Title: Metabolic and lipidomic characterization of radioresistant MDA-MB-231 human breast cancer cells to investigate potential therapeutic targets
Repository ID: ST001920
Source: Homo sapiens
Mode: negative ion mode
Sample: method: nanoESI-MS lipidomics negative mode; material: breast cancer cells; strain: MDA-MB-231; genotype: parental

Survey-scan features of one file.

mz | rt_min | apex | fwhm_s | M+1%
622.3 | 1.72 | 2.3e3 | 1 | -
649.0 | 1.72 | 2.3e3 | 3 | -
539.2 | 1.72 | 5.9e3 | 5 | -
550.2 | 1.72 | 4.5e3 | 6 | -
1039.7 | 1.72 | 3.4e3 | 3 | 100
819.5 | 1.72 | 3.2e3 | 6 | -
641.8 | 1.72 | 3.0e3 | 3 | -
635.9 | 1.72 | 2.6e3 | 6 | -
1055.7 | 1.72 | 2.5e3 | 5 | -
776.5 | 1.72 | 2.5e3 | 4 | -
1085.3 | 1.72 | 2.4e3 | 2 | -
1012.6 | 1.72 | 2.4e3 | 2 | -
552.8 | 1.72 | 2.3e3 | 1 | -
612.1 | 1.73 | 6.0e3 | 6 | -
606.5 | 1.73 | 4.6e3 | 1 | -
618.0 | 1.73 | 4.5e3 | 3 | 56
633.0 | 1.73 | 4.4e3 | 4 | -
580.0 | 1.73 | 4.2e3 | 3 | -
762.3 | 1.73 | 3.7e3 | 6 | -
533.3 | 1.73 | 3.6e3 | 6 | -
654.3 | 1.73 | 3.4e3 | 3 | -
581.7 | 1.73 | 3.0e3 | 3 | -
1036.8 | 1.73 | 2.4e3 | 2 | -
607.7 | 1.73 | 6.6e3 | 2 | -
1064.9 | 1.73 | 4.6e3 | 3 | -
887.6 | 1.73 | 4.0e3 | 3 | -
1040.2 | 1.73 | 3.5e3 | 3 | -
569.3 | 1.73 | 3.5e3 | 7 | -
577.4 | 1.73 | 3.4e3 | 5 | -
599.7 | 1.73 | 3.0e3 | 7 | -
837.5 | 1.73 | 2.6e3 | 2 | -
1089.4 | 1.73 | 2.5e3 | 5 | -
568.9 | 1.73 | 2.5e3 | 2 | -
889.7 | 1.73 | 2.4e3 | 3 | -
807.0 | 1.73 | 5.9e3 | 1 | -
614.1 | 1.73 | 4.7e3 | 7 | -
640.2 | 1.73 | 4.3e3 | 3 | -
833.4 | 1.73 | 4.0e3 | 4 | -
861.6 | 1.73 | 3.6e3 | 4 | -
633.4 | 1.73 | 3.5e3 | 2 | -
